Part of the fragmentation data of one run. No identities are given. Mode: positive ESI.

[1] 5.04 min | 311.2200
[311.220]=9999;[309.275]=1128;[295.141]=663;[277.251]=730;[275.245]=597
[233.171]=553;[184.209]=619;[157.128]=907;[154.156]=641;[153.126]=818
[135.119]=1062;[122.095]=597;[121.027]=553;[109.099]=575

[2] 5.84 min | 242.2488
[242.247]=9999;[149.133]=271;[85.102]=407;[79.058]=407;[75.938]=310

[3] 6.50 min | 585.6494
[585.650]=9999;[584.122]=171;[583.634]=490;[469.520]=76;[177.192]=88
[172.215]=51;[171.212]=97;[133.144]=246;[121.154]=123;[117.143]=67
[90.105]=65;[89.099]=289;[87.082]=119;[80.092]=69

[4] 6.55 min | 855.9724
[199.255]=786;[172.217]=1289;[171.212]=9999

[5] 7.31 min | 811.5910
[808.526]=891;[807.524]=625;[340.333]=537;[339.326]=3515;[311.293]=680
[283.265]=790;[256.239]=1132;[255.232]=9882;[228.204]=978;[227.201]=7070
[200.172]=705;[199.170]=6811;[172.144]=749;[171.139]=9999

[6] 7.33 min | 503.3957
[311.295]=846;[228.206]=1230;[227.201]=9999;[172.141]=967;[171.138]=9232

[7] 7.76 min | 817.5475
[817.545]=9999;[815.548]=3149;[454.447]=431;[311.296]=418;[283.264]=3518
[255.232]=818;[227.202]=9950;[199.170]=1166;[171.139]=3178

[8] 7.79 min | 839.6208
[283.265]=1140;[255.232]=794;[228.205]=1575;[227.202]=9999;[199.171]=838
[171.139]=792

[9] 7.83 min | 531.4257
[256.235]=648;[255.232]=3496;[228.204]=1586;[227.200]=9628;[200.171]=1130
[199.170]=9999;[171.138]=3715

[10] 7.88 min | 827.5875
[827.587]=9999;[825.650]=188;[824.645]=258;[823.630]=259;[545.329]=72
[311.291]=191;[310.284]=340;[309.280]=379;[283.265]=149;[228.205]=303
[227.203]=1136;[172.144]=240;[171.138]=592;[143.107]=102

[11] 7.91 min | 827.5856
[827.586]=9999;[825.646]=179;[824.642]=403;[823.633]=331;[368.365]=291
[367.357]=493;[311.289]=146;[310.279]=527;[309.280]=454;[283.264]=160
[228.203]=347;[227.201]=1639;[172.142]=215;[171.138]=790

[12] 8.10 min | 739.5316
[739.532]=9999;[737.591]=2846;[736.587]=225;[310.283]=256;[309.275]=136
[299.064]=125;[284.265]=139;[283.264]=377;[228.203]=518;[227.201]=1907
[199.172]=123;[172.142]=146;[171.139]=428;[143.108]=124

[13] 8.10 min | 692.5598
[692.566]=1904;[552.533]=530;[414.298]=649;[367.358]=1520;[311.293]=1733
[283.262]=820;[255.234]=530;[228.205]=1961;[227.201]=9999;[199.168]=870
[171.137]=865;[143.109]=1116

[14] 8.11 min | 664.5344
[664.532]=1839;[284.265]=619;[283.263]=3967;[255.231]=1484;[228.206]=1349
[227.201]=9999;[199.170]=1183;[171.138]=3371

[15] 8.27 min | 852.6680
[852.678]=6025;[312.300]=1913;[311.296]=9647;[283.264]=1093;[256.235]=1037
[255.232]=6347;[228.205]=751;[227.202]=7055;[199.171]=1138;[172.142]=1139
[171.139]=9999

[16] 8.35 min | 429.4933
[429.494]=9999;[411.476]=356;[303.318]=472;[233.218]=363;[219.200]=674
[205.179]=1005;[191.159]=732;[177.143]=782;[166.141]=629;[165.137]=8695
[163.158]=1612;[149.138]=588;[137.135]=409

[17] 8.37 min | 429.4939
[429.493]=9999;[411.473]=287;[401.455]=292;[289.298]=332;[275.276]=369
[219.198]=468;[205.180]=948;[191.161]=854;[177.141]=550;[175.162]=370
[166.141]=662;[165.138]=6118;[163.158]=1389;[149.138]=703

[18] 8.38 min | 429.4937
[429.493]=9999;[401.455]=340;[303.319]=372;[233.220]=379;[219.199]=633
[205.180]=815;[191.160]=780;[177.141]=763;[175.160]=488;[166.141]=440
[165.138]=6625;[163.159]=1367;[149.139]=711;[95.113]=333

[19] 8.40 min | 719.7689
[256.307]=1605;[255.304]=9633;[228.269]=1301;[227.265]=9999

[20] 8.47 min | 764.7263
[764.731]=4831;[762.719]=520;[312.341]=565;[311.339]=2805;[309.322]=1643
[283.303]=1538;[256.271]=1733;[255.268]=9999;[228.236]=1093;[227.233]=9291
[199.198]=2234;[171.162]=2785;[117.108]=646

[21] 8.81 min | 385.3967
[385.396]=9999;[368.389]=118;[367.384]=555;[159.137]=117;[135.135]=137
[123.097]=499;[110.083]=169;[109.116]=122;[109.080]=2829;[97.078]=2585
[95.099]=268;[83.061]=206;[81.082]=233;[79.066]=135

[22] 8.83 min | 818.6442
[816.617]=596;[815.614]=3088;[814.612]=6015;[310.283]=1703;[309.280]=8222
[228.205]=1390;[227.202]=9999

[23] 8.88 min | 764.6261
[764.628]=4379;[284.268]=1595;[283.264]=9032;[256.237]=1366;[255.233]=9608
[228.204]=1525;[227.202]=9999

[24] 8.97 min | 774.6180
[771.584]=1316;[770.584]=2262;[310.283]=1711;[309.279]=8373;[228.205]=1501
[227.201]=9999

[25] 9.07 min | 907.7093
[312.298]=1044;[311.296]=5952;[284.268]=1691;[283.264]=9960;[256.236]=1791
[255.233]=9999;[228.205]=759;[227.201]=6469

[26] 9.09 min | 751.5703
[751.569]=9999;[749.630]=329;[748.635]=246;[747.615]=99;[310.281]=130
[309.281]=184;[284.265]=255;[283.264]=882;[256.237]=132;[255.231]=475
[228.203]=236;[227.201]=719;[175.137]=106;[117.091]=101

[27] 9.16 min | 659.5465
[357.279]=518;[311.291]=759;[284.268]=2077;[283.264]=9984;[256.237]=550
[255.233]=5082;[228.203]=1604;[227.201]=9999;[199.170]=714

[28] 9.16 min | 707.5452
[707.544]=9999;[704.609]=176;[704.531]=79;[703.505]=60;[425.299]=65
[312.299]=101;[311.289]=101;[284.268]=72;[283.266]=234;[256.235]=111
[255.229]=68;[228.208]=155;[227.203]=223;[123.120]=60

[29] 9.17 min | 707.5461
[707.544]=9999;[704.603]=154;[703.504]=91;[517.573]=52;[425.286]=127
[311.292]=105;[310.284]=113;[284.265]=131;[283.263]=231;[255.235]=182
[244.173]=51;[228.203]=52;[227.199]=187;[199.175]=60

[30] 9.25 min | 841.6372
[841.637]=9999;[839.685]=375;[838.682]=1385;[837.680]=1551;[311.295]=107
[309.278]=90;[284.265]=96;[283.264]=242;[256.236]=90;[255.233]=285
[228.204]=68;[227.201]=150

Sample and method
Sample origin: Homo sapiens
Mass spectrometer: maXis
Run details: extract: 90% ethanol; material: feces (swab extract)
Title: AMG 500 09202016
